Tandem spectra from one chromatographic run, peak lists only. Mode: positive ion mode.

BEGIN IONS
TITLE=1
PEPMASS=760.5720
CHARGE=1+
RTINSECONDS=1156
183.9912 100
536.4174 39
185.0020 27
635.5920 22
500.4072 21
496.3898 11
393.3120 11
742.6872 11
186.0014 10
518.4283 9
END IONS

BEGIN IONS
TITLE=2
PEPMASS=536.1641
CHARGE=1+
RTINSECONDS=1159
281.0503 100
415.0355 40
299.0609 39
149.0445 28
147.0653 23
341.0171 16
326.9651 14
221.0838 13
344.9754 9
223.0629 8
END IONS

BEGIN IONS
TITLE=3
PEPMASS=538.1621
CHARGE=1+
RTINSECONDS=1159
283.0475 100
281.0503 91
417.0339 70
149.0445 44
282.0506 40
147.0652 38
301.0579 38
299.0610 32
343.0143 20
328.9629 18
END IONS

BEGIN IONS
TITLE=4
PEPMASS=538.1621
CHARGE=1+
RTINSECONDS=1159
521.0765 100
505.0896 35
282.9660 11
280.9939 9
519.6647 4
504.3697 4
281.9840 4
END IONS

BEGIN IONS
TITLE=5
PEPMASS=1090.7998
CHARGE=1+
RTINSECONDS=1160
1090.8914 100
1090.2230 34
END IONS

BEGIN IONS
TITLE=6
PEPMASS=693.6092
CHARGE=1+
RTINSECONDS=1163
693.6129 100
352.2841 15
350.2682 13
184.0730 9
380.3154 9
366.2997 8
116.0702 8
353.2873 5
351.2717 5
381.3184 3
END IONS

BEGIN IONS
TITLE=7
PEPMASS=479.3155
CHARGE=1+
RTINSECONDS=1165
461.4560 100
447.3552 43
443.3826 15
462.5323 10
408.4935 9
460.5653 9
433.3737 5
465.3584 5
357.2753 5
451.4507 4
END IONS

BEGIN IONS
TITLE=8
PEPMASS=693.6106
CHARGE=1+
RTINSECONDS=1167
693.6132 100
184.0731 24
350.2683 19
116.0703 5
409.3420 5
380.3154 5
366.2997 4
352.2841 4
185.0767 3
368.2788 1
END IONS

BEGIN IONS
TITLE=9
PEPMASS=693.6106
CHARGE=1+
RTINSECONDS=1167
350.2940 100
184.0406 41
380.3465 26
366.3107 25
409.3630 21
352.3220 20
675.6978 10
351.2922 10
538.5494 9
368.3469 9
END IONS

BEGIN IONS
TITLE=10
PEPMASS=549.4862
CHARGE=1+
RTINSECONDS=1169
481.3013 100
531.5142 62
237.1589 28
239.1953 18
425.2546 13
413.2734 10
530.6434 10
357.2888 8
219.1618 8
341.1962 8
END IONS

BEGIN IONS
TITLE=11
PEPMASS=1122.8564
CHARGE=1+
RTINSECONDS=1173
719.6614 100
1122.8678 91
751.6116 84
783.6998 53
1105.0042 40
687.6543 36
669.7560 17
558.2966 10
733.6003 9
754.6857 7
END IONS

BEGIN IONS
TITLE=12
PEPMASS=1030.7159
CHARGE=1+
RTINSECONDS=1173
468.1939 100
486.2024 37
1012.8325 25
898.7622 25
336.1168 22
892.7156 20
894.6274 17
770.5940 11
738.6976 7
354.2366 6
END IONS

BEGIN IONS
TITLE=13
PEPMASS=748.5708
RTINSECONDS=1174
184.0730 100
185.0765 25
186.0773 10
706.6522 7
END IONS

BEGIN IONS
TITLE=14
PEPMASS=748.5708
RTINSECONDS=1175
184.0212 100
730.7108 56
706.7349 45
184.9903 27
593.5548 18
486.3758 17
498.3990 14
729.9360 11
688.7305 10
186.0009 9
END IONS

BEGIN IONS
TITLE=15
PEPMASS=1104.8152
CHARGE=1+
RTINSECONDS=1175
1104.9464 100
1104.1602 23
END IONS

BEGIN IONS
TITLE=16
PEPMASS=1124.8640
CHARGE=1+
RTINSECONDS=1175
721.7213 100
1106.9171 99
1088.8319 95
720.7500 82
753.7381 80
785.7911 51
689.7993 51
752.7218 49
719.9506 49
784.8475 46
END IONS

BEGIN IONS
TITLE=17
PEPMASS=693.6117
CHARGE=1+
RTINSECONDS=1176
693.6132 100
350.2682 18
184.0731 14
380.3155 5
116.0703 4
409.3420 4
352.2841 3
366.2999 2
185.0768 2
439.3894 1
END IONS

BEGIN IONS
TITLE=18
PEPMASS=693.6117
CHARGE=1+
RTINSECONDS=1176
350.3125 100
675.6935 46
538.5982 35
380.3655 34
184.0540 23
409.3797 22
366.3822 20
352.3451 17
674.7643 16
552.6102 15
END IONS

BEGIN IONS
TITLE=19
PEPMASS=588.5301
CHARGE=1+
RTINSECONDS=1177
570.5276 100
552.5092 29
569.5760 13
534.5047 12
475.4534 5
531.4380 3
END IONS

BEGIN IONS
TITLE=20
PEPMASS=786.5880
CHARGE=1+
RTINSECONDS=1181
184.0060 100
185.0184 26
768.7392 17
186.0131 12
750.7311 5
END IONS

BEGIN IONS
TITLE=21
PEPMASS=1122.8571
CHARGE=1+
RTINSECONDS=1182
719.6862 100
751.6514 88
687.8295 54
783.7285 43
1104.8657 37
661.4873 20
686.9357 16
669.9061 14
643.4022 14
559.3621 14
END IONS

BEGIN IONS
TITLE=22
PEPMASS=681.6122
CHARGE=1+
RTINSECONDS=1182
338.2787 100
663.6918 23
397.3716 21
366.3187 12
662.6912 7
356.2905 7
622.5479 6
380.3581 6
339.3826 6
645.6918 5
END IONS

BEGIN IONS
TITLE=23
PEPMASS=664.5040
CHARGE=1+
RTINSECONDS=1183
136.0614 100
664.5035 65
137.0648 25
END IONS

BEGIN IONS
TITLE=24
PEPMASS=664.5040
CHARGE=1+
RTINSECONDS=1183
135.9726 100
646.6051 73
136.9590 38
645.6526 16
591.5168 13
628.7123 9
608.4008 7
509.6049 7
365.2877 6
383.2824 5
END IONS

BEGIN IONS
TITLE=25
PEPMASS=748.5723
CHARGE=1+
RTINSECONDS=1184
184.0729 100
185.0764 24
186.0771 10
498.3774 6
END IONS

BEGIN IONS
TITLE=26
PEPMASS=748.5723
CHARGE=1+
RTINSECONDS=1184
184.0317 100
498.5090 33
185.0208 29
730.7260 22
486.4324 14
480.3976 10
186.0151 9
468.3726 9
706.7255 5
593.7391 5
END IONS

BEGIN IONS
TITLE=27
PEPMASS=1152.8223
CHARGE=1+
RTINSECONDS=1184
661.4608 100
643.4390 56
1134.9529 24
625.4235 7
592.4416 4
END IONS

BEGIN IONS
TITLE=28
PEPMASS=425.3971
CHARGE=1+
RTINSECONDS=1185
369.3934 100
407.3819 32
351.3247 20
111.1233 13
109.1089 12
95.1114 11
123.0934 10
125.0696 8
349.4109 7
137.0478 6
END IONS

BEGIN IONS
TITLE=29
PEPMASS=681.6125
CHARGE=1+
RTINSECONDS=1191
338.2404 100
663.6646 24
397.3034 20
339.2365 14
366.2836 7
356.2456 5
380.3094 5
622.5145 5
645.6849 4
662.6602 4
END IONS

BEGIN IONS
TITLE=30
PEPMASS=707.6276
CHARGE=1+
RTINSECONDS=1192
366.3201 100
425.3767 23
367.3092 12
184.0341 10
384.3239 7
689.7170 6
648.6134 5
426.3947 3
END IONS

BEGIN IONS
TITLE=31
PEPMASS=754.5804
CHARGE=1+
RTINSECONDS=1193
184.0729 100
736.6799 24
722.6642 11
704.6484 5
718.6730 4
104.1061 4
613.5243 4
END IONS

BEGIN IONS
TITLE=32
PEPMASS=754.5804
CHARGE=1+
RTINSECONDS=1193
736.6094 100
722.7630 15
574.5544 12
613.5875 11
737.5416 9
184.0535 8
718.6271 5
592.6096 5
711.4882 3
END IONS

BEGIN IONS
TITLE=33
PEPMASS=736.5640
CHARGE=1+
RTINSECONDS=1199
500.3936 100
184.0730 92
472.3621 87
276.2680 73
280.2627 26
236.1487 23
538.4970 22
482.3834 21
454.3518 20
185.0765 18
END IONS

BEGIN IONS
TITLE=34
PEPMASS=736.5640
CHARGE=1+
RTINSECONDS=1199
556.5474 100
500.4445 95
472.3997 69
538.5582 59
574.5462 39
454.4117 31
482.4498 29
368.4074 24
558.5971 20
501.3950 17
END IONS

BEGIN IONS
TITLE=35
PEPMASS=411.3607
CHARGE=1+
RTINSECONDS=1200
411.3582 100
393.3369 61
275.2195 29
163.0462 11
157.0104 9
177.1455 8
394.4088 6
271.1529 6
253.1574 5
107.1405 5
END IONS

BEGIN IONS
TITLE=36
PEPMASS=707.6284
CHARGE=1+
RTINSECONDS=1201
366.3557 100
425.4107 23
367.3450 17
689.7091 15
377.3527 15
166.0352 10
406.3549 9
378.3712 9
395.3694 9
384.3877 7
END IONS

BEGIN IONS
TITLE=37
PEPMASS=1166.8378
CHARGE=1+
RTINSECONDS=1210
661.4289 100
643.4202 53
1148.9282 20
675.4846 12
625.4194 7
657.4453 5
592.3787 4
1001.9551 4
END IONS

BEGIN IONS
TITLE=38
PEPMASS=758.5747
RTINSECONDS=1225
205.9998 100
740.6953 15
184.0128 9
589.6066 8
530.3538 7
456.3251 7
535.5377 6
739.7224 5
170.0457 4
603.6602 3
END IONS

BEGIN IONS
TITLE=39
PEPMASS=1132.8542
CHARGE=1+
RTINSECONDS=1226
627.4026 100
609.3704 44
1114.9796 22
591.4515 8
1001.9123 6
558.4059 5
END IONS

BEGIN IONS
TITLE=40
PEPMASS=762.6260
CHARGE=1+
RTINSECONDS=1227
500.4470 100
498.4746 72
482.4464 34
480.4567 33
744.7394 14
184.0472 11
720.7978 11
501.4354 8
499.4329 8
743.7426 6
END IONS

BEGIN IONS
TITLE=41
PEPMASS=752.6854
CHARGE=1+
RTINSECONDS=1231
735.7142 100
717.7450 28
425.3990 17
735.0169 12
495.4424 9
752.6866 8
END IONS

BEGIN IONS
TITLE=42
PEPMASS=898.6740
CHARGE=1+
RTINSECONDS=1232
336.1769 100
354.1659 48
880.8075 19
232.0594 6
END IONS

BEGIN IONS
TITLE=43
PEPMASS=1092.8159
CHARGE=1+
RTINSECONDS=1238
1092.9528 100
1092.2673 65
END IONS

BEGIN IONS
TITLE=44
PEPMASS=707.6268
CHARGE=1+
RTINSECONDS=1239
366.2895 100
425.3979 19
367.3215 11
689.6619 9
552.5434 8
184.0273 7
352.2933 5
648.6428 5
384.3369 4
426.3969 4
END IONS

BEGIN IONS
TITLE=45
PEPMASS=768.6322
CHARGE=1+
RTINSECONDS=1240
768.6360 100
500.3940 43
184.0731 21
504.3890 10
736.6074 7
482.3839 5
236.1489 4
454.3522 4
487.3738 3
501.3969 2
END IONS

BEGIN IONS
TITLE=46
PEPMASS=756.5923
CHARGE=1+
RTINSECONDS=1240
184.0201 100
738.6837 85
601.5862 23
615.5653 18
488.4850 18
518.4284 16
737.8066 13
739.5394 12
474.5076 10
720.7198 9
END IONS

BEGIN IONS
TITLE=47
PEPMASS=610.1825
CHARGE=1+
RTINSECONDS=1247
355.0693 100
221.0840 41
281.0505 29
266.9987 26
285.0089 22
400.9841 20
149.0446 14
299.0611 11
147.0654 11
415.0358 9
END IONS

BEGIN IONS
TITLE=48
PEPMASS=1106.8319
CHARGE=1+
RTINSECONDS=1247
1106.8323 100
1105.8351 14
1107.2373 1
1106.2329 1
1106.3458 1
1106.4485 1
1106.1250 1
END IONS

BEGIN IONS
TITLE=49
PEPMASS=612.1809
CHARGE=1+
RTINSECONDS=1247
357.0673 100
355.0696 60
221.0841 45
356.0702 38
402.9819 26
281.0506 26
266.9987 24
283.0479 21
149.0446 20
285.0089 19
END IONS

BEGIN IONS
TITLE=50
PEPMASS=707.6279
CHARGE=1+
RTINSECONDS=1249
366.3005 100
425.4031 19
367.2966 16
689.7072 10
552.5724 8
566.6157 7
183.9912 6
338.2702 6
648.5821 4
426.4286 4
END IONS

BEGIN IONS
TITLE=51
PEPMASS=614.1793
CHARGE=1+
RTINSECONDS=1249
357.0668 100
359.0645 61
358.0669 46
223.0804 30
356.0696 26
221.0838 23
283.0476 22
355.0695 19
268.9958 16
404.9792 16
END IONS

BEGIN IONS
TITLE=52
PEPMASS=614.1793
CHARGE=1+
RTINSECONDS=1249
357.0518 100
359.0193 65
358.0309 48
356.0827 26
355.0732 20
581.1255 10
596.8918 10
373.0824 6
283.0924 5
375.0769 4
END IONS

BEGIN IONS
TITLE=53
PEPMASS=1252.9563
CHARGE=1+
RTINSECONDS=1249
883.7909 100
1235.0238 43
801.8934 20
833.8203 20
819.8907 16
851.7316 15
769.7842 8
801.2681 7
1236.0001 7
751.8160 7
END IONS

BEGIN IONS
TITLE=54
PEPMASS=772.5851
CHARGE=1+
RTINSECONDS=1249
183.9724 100
339.2441 36
575.5160 25
311.1884 23
754.6116 22
593.4861 20
753.6469 6
205.9828 5
END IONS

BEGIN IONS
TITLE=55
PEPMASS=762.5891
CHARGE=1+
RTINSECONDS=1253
184.0290 100
185.0320 22
186.0284 6
498.4146 5
500.4443 5
744.6481 4
END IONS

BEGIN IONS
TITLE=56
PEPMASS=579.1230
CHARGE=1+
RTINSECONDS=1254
561.6724 100
560.7328 93
357.1102 90
417.1061 66
221.1013 51
491.2167 41
280.9604 41
223.1687 36
356.1544 34
355.1394 33
END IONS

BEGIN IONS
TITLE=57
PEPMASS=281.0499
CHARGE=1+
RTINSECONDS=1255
263.1356 100
264.2286 52
225.1537 46
199.0539 39
246.2110 34
223.1980 21
245.2482 17
266.9771 17
176.1650 17
107.0897 13
END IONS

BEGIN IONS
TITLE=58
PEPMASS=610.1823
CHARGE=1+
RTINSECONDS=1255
355.0692 100
221.0840 34
281.0504 23
266.9986 17
400.9839 16
285.0089 14
149.0445 10
415.0357 10
299.0611 9
147.0654 8
END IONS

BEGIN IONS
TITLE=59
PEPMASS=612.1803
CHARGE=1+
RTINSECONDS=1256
357.0669 100
355.0692 60
221.0838 37
356.0699 36
281.0502 23
402.9817 19
266.9985 17
283.0475 16
149.0446 15
223.0805 14
END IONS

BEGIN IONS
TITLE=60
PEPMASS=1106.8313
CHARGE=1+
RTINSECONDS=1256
1106.8572 100
1105.9172 17
END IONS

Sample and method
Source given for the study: soil microbial community
Mass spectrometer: LTQ Orbitrap Velos Pro
Method: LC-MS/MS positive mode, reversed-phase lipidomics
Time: 90 min after wet-up
Material: arid grassland soil
Treatment: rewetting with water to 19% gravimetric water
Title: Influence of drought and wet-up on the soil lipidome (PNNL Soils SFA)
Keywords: soil lipidomics, drought, wet-up
Accession: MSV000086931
